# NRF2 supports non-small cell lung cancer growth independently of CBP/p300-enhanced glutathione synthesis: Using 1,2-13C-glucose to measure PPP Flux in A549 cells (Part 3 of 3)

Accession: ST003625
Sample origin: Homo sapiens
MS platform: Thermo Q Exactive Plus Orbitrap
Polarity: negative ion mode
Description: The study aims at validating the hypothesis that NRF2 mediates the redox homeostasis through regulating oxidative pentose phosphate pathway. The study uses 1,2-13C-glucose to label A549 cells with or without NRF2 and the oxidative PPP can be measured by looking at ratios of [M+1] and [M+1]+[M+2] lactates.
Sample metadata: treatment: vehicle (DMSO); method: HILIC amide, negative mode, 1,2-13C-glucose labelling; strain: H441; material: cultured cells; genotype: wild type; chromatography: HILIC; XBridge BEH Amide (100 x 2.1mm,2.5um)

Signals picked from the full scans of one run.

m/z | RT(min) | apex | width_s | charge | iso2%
570.065 | 4.88 | 4.8e6 | 3 | - | -
445.053 | 4.88 | 2.9e6 | 2 | 1 | 16
97.958 | 4.88 | 1.9e6 | 2 | - | -
271.057 | 4.88 | 1.7e6 | 2 | 1 | -
212.971 | 4.88 | 1.6e6 | 3 | - | -
176.916 | 4.88 | 1.5e6 | 2 | - | -
195.926 | 4.88 | 1.1e6 | 2 | - | -
216.909 | 4.88 | 1.0e6 | 2 | - | -
63.007 | 4.88 | 6.4e5 | 2 | - | -
63.119 | 4.88 | 4.4e5 | 2 | - | -
259.013 | 4.88 | 3.7e5 | 2 | - | -
63.230 | 4.88 | 3.4e5 | 2 | - | -
61.017 | 4.89 | 4.8e6 | 2 | - | -
259.022 | 4.89 | 2.6e6 | 4 | - | -
174.937 | 4.89 | 1.4e6 | 2 | - | -
426.022 | 4.89 | 1.3e6 | 7 | - | -
216.918 | 4.89 | 1.0e6 | 3 | - | -
178.962 | 4.89 | 7.2e5 | 3 | - | -
428.029 | 4.89 | 4.7e5 | 9 | - | -
402.995 | 4.89 | 3.1e5 | 3 | - | -
158.938 | 4.89 | 6.4e5 | 16 | - | -
280.104 | 4.89 | 5.2e5 | 3 | - | -
430.036 | 4.89 | 3.3e5 | 4 | - | -
358.997 | 4.90 | 2.1e6 | 2 | 1 | 8
356.990 | 4.90 | 1.5e6 | 2 | 1 | 10
196.885 | 4.90 | 1.0e6 | 3 | - | -
89.023 | 4.90 | 3.5e6 | 2 | - | -
117.009 | 4.90 | 9.0e5 | 3 | - | -
132.965 | 4.90 | 6.0e5 | 3 | - | -
266.958 | 4.90 | 5.3e5 | 3 | - | -
163.051 | 4.90 | 4.5e5 | 3 | - | -
296.969 | 4.90 | 3.2e5 | 3 | - | -
212.980 | 4.91 | 2.5e6 | 2 | 1 | -
133.008 | 4.91 | 6.7e5 | 3 | - | -
256.907 | 4.91 | 5.1e5 | 2 | - | -
184.037 | 4.91 | 3.2e5 | 3 | - | -
136.023 | 4.91 | 1.5e6 | 2 | - | -
203.067 | 4.91 | 6.1e5 | 2 | - | -
254.900 | 4.91 | 4.6e5 | 2 | - | -
360.955 | 4.91 | 3.5e5 | 3 | - | -
233.030 | 4.92 | 7.9e5 | 4 | 1 | 21
427.026 | 4.92 | 6.3e5 | 8 | - | -
145.013 | 4.92 | 6.1e5 | 3 | - | -
163.024 | 4.92 | 5.2e5 | 5 | - | -
266.020 | 4.92 | 4.5e5 | 2 | - | -
261.029 | 4.92 | 4.5e6 | 5 | 1 | 8
91.030 | 4.92 | 1.5e6 | 2 | - | -
101.023 | 4.92 | 9.8e5 | 54 | 1 | -
291.040 | 4.92 | 9.3e5 | 3 | - | -
231.014 | 4.92 | 5.9e5 | 2 | - | -
94.979 | 4.92 | 5.9e5 | 9 | - | -
244.976 | 4.92 | 4.9e5 | 2 | - | -
160.910 | 4.92 | 4.0e5 | 16 | - | -
289.033 | 4.92 | 4.0e5 | 2 | - | -
260.026 | 4.92 | 3.2e5 | 5 | - | -
209.009 | 4.93 | 3.9e6 | 2 | 1 | -
236.023 | 4.93 | 3.0e6 | 2 | 1 | 4
165.018 | 4.93 | 1.4e6 | 3 | 1 | -
252.004 | 4.93 | 7.6e5 | 3 | - | -
297.003 | 4.93 | 6.4e5 | 2 | - | -
190.998 | 4.93 | 5.8e5 | 3 | - | -
359.006 | 4.93 | 4.3e5 | 3 | - | -
160.024 | 4.93 | 4.1e5 | 2 | - | -
188.035 | 4.93 | 3.8e5 | 2 | - | -
204.014 | 4.93 | 3.6e5 | 2 | - | -
125.023 | 4.93 | 3.4e5 | 8 | - | -
135.970 | 4.93 | 3.3e5 | 9 | - | -
292.043 | 4.93 | 3.2e5 | 2 | - | -
354.061 | 4.93 | 3.6e6 | 2 | 1 | 9
155.001 | 4.93 | 2.9e6 | 4 | - | -
237.007 | 4.93 | 2.1e6 | 2 | 1 | 5
337.083 | 4.93 | 1.4e6 | 3 | 1 | 10
155.009 | 4.93 | 9.0e5 | 2 | - | -
133.063 | 4.93 | 7.7e5 | 5 | 1 | -
236.030 | 4.93 | 6.6e5 | 4 | - | -
250.046 | 4.93 | 4.0e5 | 3 | - | -
273.986 | 4.93 | 3.2e5 | 3 | - | -
60.992 | 4.93 | 2.0e6 | 4 | - | -
136.023 | 4.93 | 1.8e6 | 5 | - | -
111.008 | 4.94 | 6.2e5 | 3 | - | -
198.999 | 4.94 | 4.5e5 | 2 | - | -
187.024 | 4.94 | 3.9e5 | 3 | - | -
103.030 | 4.94 | 3.1e5 | 16 | - | -
118.997 | 4.94 | 1.3e6 | 3 | - | -
209.030 | 4.94 | 1.1e6 | 5 | - | -
114.935 | 4.94 | 1.0e6 | 2 | - | -
123.901 | 4.94 | 9.6e5 | 20 | - | -
112.050 | 4.94 | 5.6e5 | 47 | - | -
116.933 | 4.94 | 4.3e5 | 10 | - | -
228.921 | 4.95 | 3.6e5 | 9 | - | -
89.023 | 4.95 | 3.3e6 | 3 | - | -
147.029 | 4.95 | 2.7e6 | 3 | 1 | -
91.030 | 4.95 | 1.4e6 | 2 | - | -
186.964 | 4.95 | 7.4e5 | 8 | - | -
129.018 | 4.95 | 6.8e5 | 3 | 1 | -
287.922 | 4.95 | 3.6e5 | 5 | - | -
130.086 | 4.96 | 2.0e6 | 18 | - | -
334.126 | 4.96 | 1.2e6 | 3 | - | -
132.963 | 4.96 | 7.9e5 | 3 | - | -
133.008 | 4.96 | 7.1e5 | 4 | - | -
100.932 | 4.96 | 4.7e5 | 5 | - | -
125.899 | 4.96 | 3.6e5 | 4 | - | -
303.943 | 4.96 | 3.5e5 | 3 | - | -
75.007 | 4.96 | 3.2e5 | 9 | - | -
189.051 | 4.96 | 4.0e6 | 2 | 1 | 4
146.045 | 4.96 | 2.9e6 | 2 | 1 | -
114.055 | 4.96 | 2.6e6 | 3 | - | -
190.035 | 4.96 | 8.5e5 | 3 | - | -
194.905 | 4.96 | 5.1e5 | 7 | - | -
102.055 | 4.96 | 4.9e5 | 17 | - | -
61.987 | 4.97 | 1.3e6 | 17 | - | -
119.016 | 4.97 | 1.0e6 | 8 | - | -
158.911 | 4.97 | 4.6e5 | 17 | - | -
84.950 | 4.97 | 4.0e5 | 5 | - | -
134.894 | 4.97 | 3.4e5 | 6 | - | -
91.030 | 4.97 | 1.5e6 | 1 | - | -
116.927 | 4.97 | 1.4e6 | 17 | - | -
114.935 | 4.97 | 1.1e6 | 3 | - | -
305.045 | 4.97 | 7.2e5 | 8 | 1 | -
175.024 | 4.97 | 5.8e5 | 4 | - | -
112.984 | 4.97 | 5.7e5 | 5 | - | -
211.005 | 4.97 | 5.2e5 | 2 | - | -
128.034 | 4.97 | 4.4e5 | 3 | - | -
204.033 | 4.97 | 3.6e5 | 3 | - | -
275.089 | 4.98 | 1.0e6 | 2 | 1 | 18
237.988 | 4.98 | 9.7e5 | 2 | - | -
222.014 | 4.98 | 8.1e5 | 3 | - | -
248.023 | 4.98 | 5.5e5 | 3 | - | -
402.995 | 4.98 | 4.9e5 | 4 | - | -
259.971 | 4.98 | 4.1e5 | 2 | - | -
217.989 | 4.98 | 4.0e5 | 3 | - | -
371.538 | 4.98 | 3.6e5 | 2 | - | -
247.046 | 4.98 | 3.2e5 | 3 | - | -
61.017 | 4.98 | 5.0e6 | 5 | - | -
291.040 | 4.98 | 1.7e6 | 2 | 1 | 16
289.033 | 4.98 | 2.6e6 | 3 | 1 | -
338.067 | 4.99 | 2.9e6 | 3 | 1 | 8
132.965 | 4.99 | 5.1e5 | 2 | - | -
183.004 | 4.99 | 4.0e5 | 2 | - | -
132.029 | 4.99 | 1.3e6 | 3 | 1 | -
204.014 | 4.99 | 1.0e6 | 2 | - | -
219.014 | 4.99 | 5.5e5 | 5 | - | -
284.911 | 4.99 | 4.1e5 | 3 | - | -
406.062 | 4.99 | 3.4e5 | 3 | - | -
60.992 | 5.00 | 2.4e6 | 4 | - | -
149.008 | 5.00 | 1.1e6 | 3 | - | -
385.002 | 5.00 | 6.5e5 | 3 | - | -
555.083 | 5.00 | 4.0e5 | 2 | - | -
261.029 | 5.00 | 4.7e6 | 2 | - | -
264.039 | 5.00 | 4.6e6 | 2 | - | -
363.020 | 5.00 | 3.9e6 | 2 | - | -
364.968 | 5.00 | 3.3e6 | 2 | 1 | -
239.982 | 5.00 | 3.0e6 | 2 | 1 | -
155.001 | 5.00 | 2.9e6 | 1 | - | -
167.996 | 5.00 | 1.3e6 | 2 | - | -
347.046 | 5.00 | 1.3e6 | 3 | - | -
355.038 | 5.00 | 1.2e6 | 3 | - | -
451.036 | 5.00 | 1.0e6 | 2 | 1 | -
203.014 | 5.00 | 9.5e5 | 2 | - | -
530.089 | 5.00 | 9.2e5 | 2 | - | -
527.079 | 5.00 | 8.2e5 | 2 | - | -
195.991 | 5.00 | 7.7e5 | 2 | - | -
553.074 | 5.00 | 7.1e5 | 2 | - | -
287.025 | 5.00 | 6.2e5 | 2 | - | -
259.022 | 5.00 | 5.6e5 | 2 | 1 | -
133.063 | 5.00 | 5.5e5 | 3 | - | -
423.032 | 5.00 | 5.3e5 | 2 | - | -
322.054 | 5.00 | 4.9e5 | 3 | - | -
178.883 | 5.00 | 4.4e5 | 3 | - | -
362.016 | 5.00 | 3.9e5 | 2 | - | -
112.936 | 5.00 | 3.7e5 | 3 | - | -
61.017 | 5.01 | 4.9e6 | 3 | - | -
210.991 | 5.01 | 1.4e6 | 2 | 1 | -
453.042 | 5.01 | 7.0e5 | 2 | - | -
421.025 | 5.01 | 5.5e5 | 2 | - | -
162.968 | 5.01 | 3.6e5 | 3 | - | -
152.985 | 5.01 | 5.7e5 | 2 | - | -
286.918 | 5.01 | 3.4e5 | 3 | - | -
228.998 | 5.01 | 3.3e5 | 3 | - | -
198.955 | 5.02 | 3.6e6 | 2 | 1 | 6
154.965 | 5.02 | 2.3e6 | 2 | - | -
288.950 | 5.02 | 3.9e5 | 2 | - | -
91.030 | 5.02 | 1.4e6 | 2 | - | -
224.971 | 5.02 | 1.1e6 | 3 | - | -
610.113 | 5.02 | 3.1e5 | 2 | - | -
254.900 | 5.02 | 3.1e5 | 3 | - | -
155.001 | 5.03 | 3.2e6 | 2 | - | -
261.073 | 5.03 | 2.5e6 | 2 | 1 | 6
60.992 | 5.03 | 2.5e6 | 5 | - | -
114.055 | 5.03 | 2.4e6 | 8 | - | -
114.935 | 5.03 | 8.1e5 | 8 | - | -
243.895 | 5.03 | 7.4e5 | 1 | - | -
287.922 | 5.03 | 5.2e5 | 1 | - | -
155.915 | 5.03 | 4.4e5 | 1 | - | -
304.553 | 5.03 | 3.8e5 | 2 | - | -
448.109 | 5.04 | 6.9e5 | 2 | - | -
200.964 | 5.04 | 4.2e5 | 1 | - | -
110.969 | 5.04 | 3.6e5 | 2 | - | -
125.899 | 5.04 | 3.0e5 | 5 | - | -
61.017 | 5.04 | 4.8e6 | 5 | - | -
122.984 | 5.04 | 2.6e6 | 1 | - | -
71.013 | 5.04 | 2.2e6 | 1 | - | -
105.037 | 5.04 | 6.1e5 | 4 | - | -
272.054 | 5.05 | 4.0e5 | 5 | - | -
230.049 | 5.05 | 3.5e5 | 2 | - | -
113.034 | 5.05 | 5.0e5 | 4 | - | -
132.029 | 5.06 | 2.5e6 | 3 | 1 | 9
323.078 | 5.06 | 6.0e5 | 2 | - | -
169.039 | 5.06 | 5.8e5 | 4 | - | -
197.057 | 5.06 | 3.5e6 | 4 | 1 | -
229.046 | 5.06 | 2.7e6 | 3 | - | -
135.029 | 5.06 | 2.0e6 | 5 | - | -
154.061 | 5.06 | 1.1e6 | 5 | - | -
137.027 | 5.06 | 9.5e5 | 4 | - | -
166.043 | 5.06 | 8.8e5 | 4 | 1 | -
306.077 | 5.06 | 6.7e5 | 5 | - | -
507.149 | 5.06 | 4.0e5 | 4 | - | -
122.984 | 5.07 | 4.8e6 | 4 | - | -
71.013 | 5.07 | 2.4e6 | 3 | - | -
411.130 | 5.07 | 1.9e6 | 3 | 1 | -
195.050 | 5.07 | 1.7e6 | 5 | - | -
594.197 | 5.07 | 1.3e6 | 2 | 1 | -
319.044 | 5.07 | 1.0e6 | 2 | 1 | 16
463.102 | 5.07 | 9.5e5 | 4 | - | -
165.040 | 5.07 | 8.6e5 | 5 | - | -
146.045 | 5.07 | 6.9e5 | 3 | - | -
646.168 | 5.07 | 5.7e5 | 4 | 1 | -
60.520 | 5.07 | 5.1e5 | 4 | - | -
427.151 | 5.07 | 4.9e5 | 2 | - | -
189.003 | 5.07 | 4.6e5 | 4 | - | -
72.016 | 5.07 | 3.6e5 | 4 | - | -
67.580 | 5.07 | 3.1e5 | 2 | - | -
225.065 | 5.07 | 2.2e6 | 3 | - | -
72.992 | 5.07 | 1.2e6 | 3 | - | -
791.279 | 5.07 | 8.9e5 | 3 | 1 | -
218.035 | 5.07 | 5.0e5 | 3 | - | -
351.109 | 5.07 | 4.2e5 | 3 | - | -
619.124 | 5.07 | 4.1e5 | 3 | - | -
137.024 | 5.07 | 3.6e5 | 3 | - | -
73.019 | 5.07 | 3.5e5 | 2 | - | -
60.019 | 5.07 | 3.1e5 | 2 | - | -
196.975 | 5.07 | 2.8e6 | 2 | - | -
243.077 | 5.07 | 6.9e5 | 3 | - | -
196.054 | 5.07 | 5.7e5 | 4 | - | -
346.030 | 5.07 | 5.3e5 | 4 | - | -
529.096 | 5.07 | 4.3e5 | 2 | - | -
304.079 | 5.07 | 4.1e5 | 2 | - | -
426.150 | 5.08 | 1.5e6 | 3 | - | -
777.262 | 5.08 | 3.1e5 | 1 | - | -
435.557 | 5.08 | 2.2e6 | 3 | 2 | -
262.025 | 5.08 | 1.1e6 | 4 | - | -
527.090 | 5.08 | 1.1e6 | 3 | 2 | -
170.046 | 5.08 | 1.1e6 | 4 | - | -
324.083 | 5.08 | 8.4e5 | 6 | - | -
618.623 | 5.08 | 8.4e5 | 1 | 1 | -
437.563 | 5.08 | 7.1e5 | 3 | 2 | -
289.115 | 5.08 | 6.2e5 | 2 | - | -
118.013 | 5.08 | 3.5e5 | 5 | - | -
182.058 | 5.08 | 3.0e5 | 3 | - | -
426.022 | 5.09 | 2.7e6 | 5 | - | -
344.024 | 5.09 | 2.2e6 | 3 | 2 | -
427.026 | 5.09 | 1.4e6 | 6 | - | -
429.032 | 5.09 | 6.6e5 | 5 | - | -
345.529 | 5.09 | 6.1e5 | 4 | - | -
105.037 | 5.09 | 4.5e5 | 11 | - | -
689.055 | 5.09 | 4.2e5 | 4 | - | -
132.965 | 5.09 | 1.2e6 | 2 | - | -
428.029 | 5.09 | 1.0e6 | 5 | - | -
171.910 | 5.09 | 6.3e5 | 4 | - | -
167.974 | 5.09 | 5.9e5 | 2 | - | -
202.951 | 5.09 | 3.1e5 | 4 | - | -
430.036 | 5.10 | 7.1e5 | 5 | - | -
690.058 | 5.10 | 3.7e5 | 3 | - | -
127.000 | 5.11 | 2.7e6 | 2 | - | -
60.992 | 5.11 | 2.7e6 | 1 | - | -
507.995 | 5.11 | 2.4e6 | 7 | 1 | -
259.022 | 5.11 | 1.3e6 | 3 | - | -
125.899 | 5.11 | 3.9e5 | 4 | - | -
510.002 | 5.11 | 1.3e6 | 8 | - | -
273.002 | 5.11 | 6.7e5 | 2 | - | -
259.141 | 5.11 | 5.2e5 | 4 | - | -
275.009 | 5.11 | 4.9e5 | 2 | - | -
89.023 | 5.11 | 3.3e6 | 3 | - | -
243.895 | 5.11 | 8.2e5 | 6 | - | -
155.915 | 5.11 | 6.4e5 | 6 | - | -
257.947 | 5.12 | 3.3e5 | 3 | - | -
381.546 | 5.13 | 9.1e5 | 2 | 2 | -
289.010 | 5.13 | 5.9e5 | 2 | 2 | -
380.543 | 5.13 | 4.0e5 | 2 | 2 | -
301.004 | 5.13 | 3.4e5 | 2 | 2 | -
95.980 | 5.13 | 3.2e5 | 2 | - | -
581.034 | 5.13 | 3.5e6 | 2 | 1 | -
402.995 | 5.13 | 2.0e6 | 2 | 1 | 18
579.027 | 5.13 | 1.7e6 | 2 | 1 | -
91.030 | 5.13 | 1.3e6 | 1 | - | -
290.013 | 5.13 | 1.1e6 | 2 | 2 | -
115.030 | 5.13 | 8.5e5 | 2 | - | -
585.047 | 5.13 | 6.1e5 | 2 | 1 | -
351.061 | 5.13 | 4.4e5 | 2 | - | -
353.068 | 5.13 | 3.9e5 | 2 | - | -
113.023 | 5.13 | 3.7e5 | 2 | - | -
291.518 | 5.13 | 3.2e5 | 2 | - | -
323.029 | 5.13 | 3.2e5 | 2 | - | -
155.001 | 5.14 | 2.8e6 | 3 | - | -
583.040 | 5.14 | 1.2e6 | 2 | - | -
584.044 | 5.14 | 7.6e5 | 2 | - | -
132.965 | 5.14 | 5.9e5 | 2 | - | -
177.031 | 5.14 | 5.8e5 | 2 | - | -
349.054 | 5.14 | 5.2e5 | 3 | - | -
291.016 | 5.14 | 3.5e5 | 2 | - | -
87.007 | 5.15 | 7.4e5 | 7 | - | -
125.899 | 5.16 | 3.4e5 | 3 | - | -
61.017 | 5.16 | 5.1e6 | 4 | - | -
89.023 | 5.16 | 3.4e6 | 3 | - | -
422.088 | 5.16 | 2.6e6 | 2 | 1 | 7
99.925 | 5.16 | 3.0e5 | 7 | - | -
155.001 | 5.17 | 3.7e6 | 2 | - | -
91.030 | 5.17 | 1.4e6 | 2 | - | -
178.972 | 5.17 | 7.1e5 | 8 | - | -
133.063 | 5.17 | 6.3e5 | 3 | - | -
239.016 | 5.17 | 5.5e5 | 4 | - | -
287.922 | 5.17 | 4.9e5 | 4 | - | -
61.017 | 5.17 | 4.9e6 | 1 | - | -
127.000 | 5.17 | 3.2e6 | 11 | 1 | -
132.963 | 5.17 | 5.5e5 | 2 | - | -
527.971 | 5.18 | 3.1e5 | 8 | - | -
88.039 | 5.18 | 2.7e6 | 7 | - | -
259.022 | 5.18 | 7.1e5 | 2 | - | -
138.970 | 5.18 | 3.3e5 | 5 | - | -
74.023 | 5.20 | 4.8e5 | 108 | - | -
61.017 | 5.20 | 5.0e6 | 3 | - | -
194.946 | 5.20 | 6.5e5 | 6 | - | -
231.978 | 5.20 | 4.0e5 | 23 | - | -
114.055 | 5.20 | 2.4e6 | 3 | - | -
156.981 | 5.20 | 8.8e5 | 14 | - | -
133.063 | 5.20 | 4.9e5 | 4 | - | -
96.959 | 5.20 | 4.4e5 | 5 | - | -
482.961 | 5.21 | 5.0e6 | 5 | 1 | -
425.081 | 5.21 | 1.9e6 | 3 | 1 | 12
484.968 | 5.21 | 1.9e6 | 5 | - | -
486.975 | 5.21 | 1.3e6 | 5 | 1 | 13
485.971 | 5.21 | 1.2e6 | 5 | - | -
154.974 | 5.21 | 9.3e5 | 13 | - | -
402.995 | 5.22 | 2.2e6 | 5 | - | -
91.030 | 5.22 | 1.2e6 | 1 | - | -
504.944 | 5.22 | 3.6e5 | 6 | - | -
403.998 | 5.22 | 1.1e6 | 5 | - | -
405.002 | 5.22 | 7.9e5 | 5 | - | -
407.008 | 5.22 | 5.0e5 | 6 | 1 | -
133.008 | 5.22 | 4.6e5 | 7 | - | -
186.992 | 5.23 | 1.2e6 | 12 | - | -
633.127 | 5.23 | 7.6e5 | 3 | 1 | 18
406.005 | 5.23 | 5.6e5 | 4 | - | -
117.009 | 5.23 | 5.3e5 | 4 | - | -
198.983 | 5.23 | 3.7e5 | 2 | - | -
196.994 | 5.23 | 4.3e6 | 2 | 1 | 8
155.001 | 5.23 | 3.6e6 | 1 | - | -
174.946 | 5.23 | 2.6e6 | 4 | - | -
316.060 | 5.23 | 1.5e6 | 3 | 2 | -
184.985 | 5.23 | 1.5e6 | 14 | - | -
67.906 | 5.23 | 1.1e6 | 2 | - | -
396.602 | 5.23 | 1.1e6 | 2 | 2 | -
173.957 | 5.23 | 6.2e5 | 2 | 1 | -
232.979 | 5.23 | 5.1e5 | 2 | - | -
232.924 | 5.23 | 5.0e5 | 2 | - | -
154.946 | 5.24 | 1.1e6 | 2 | - | -
272.089 | 5.24 | 8.4e5 | 2 | - | -
221.030 | 5.24 | 6.5e5 | 2 | - | -
304.061 | 5.24 | 6.4e5 | 2 | - | -
174.954 | 5.24 | 4.4e5 | 2 | - | -
197.993 | 5.24 | 4.1e5 | 2 | - | -
307.068 | 5.24 | 4.1e5 | 2 | - | -
338.049 | 5.24 | 3.2e5 | 2 | - | -
128.034 | 5.24 | 3.1e5 | 5 | - | -
333.029 | 5.24 | 9.3e5 | 2 | 2 | -
334.026 | 5.24 | 3.9e5 | 2 | 2 | -
277.024 | 5.24 | 8.1e5 | 11 | 1 | -
134.046 | 5.26 | 2.4e6 | 11 | - | -
158.938 | 5.26 | 5.9e5 | 47 | - | -
132.963 | 5.26 | 4.8e5 | 4 | - | -
140.985 | 5.26 | 3.4e5 | 50 | - | -
88.039 | 5.27 | 2.5e6 | 5 | - | -
111.008 | 5.27 | 2.2e6 | 9 | - | -
60.992 | 5.27 | 1.9e6 | 3 | - | -
136.023 | 5.27 | 1.3e6 | 5 | - | -
133.064 | 5.27 | 4.0e5 | 2 | - | -
91.030 | 5.27 | 1.3e6 | 3 | - | -
142.019 | 5.27 | 1.1e6 | 16 | - | -
117.009 | 5.27 | 5.3e5 | 1 | - | -
89.023 | 5.29 | 3.3e6 | 7 | - | -
91.030 | 5.29 | 1.3e6 | 1 | - | -
134.894 | 5.29 | 5.2e5 | 5 | - | -
228.921 | 5.29 | 3.1e5 | 5 | - | -
117.009 | 5.29 | 6.0e5 | 2 | - | -
133.008 | 5.30 | 4.8e5 | 6 | - | -
305.045 | 5.31 | 5.5e5 | 17 | - | -
78.958 | 5.31 | 4.7e6 | 3 | - | -
88.039 | 5.31 | 2.6e6 | 8 | - | -
60.992 | 5.31 | 2.0e6 | 2 | - | -
130.086 | 5.31 | 1.7e6 | 21 | - | -
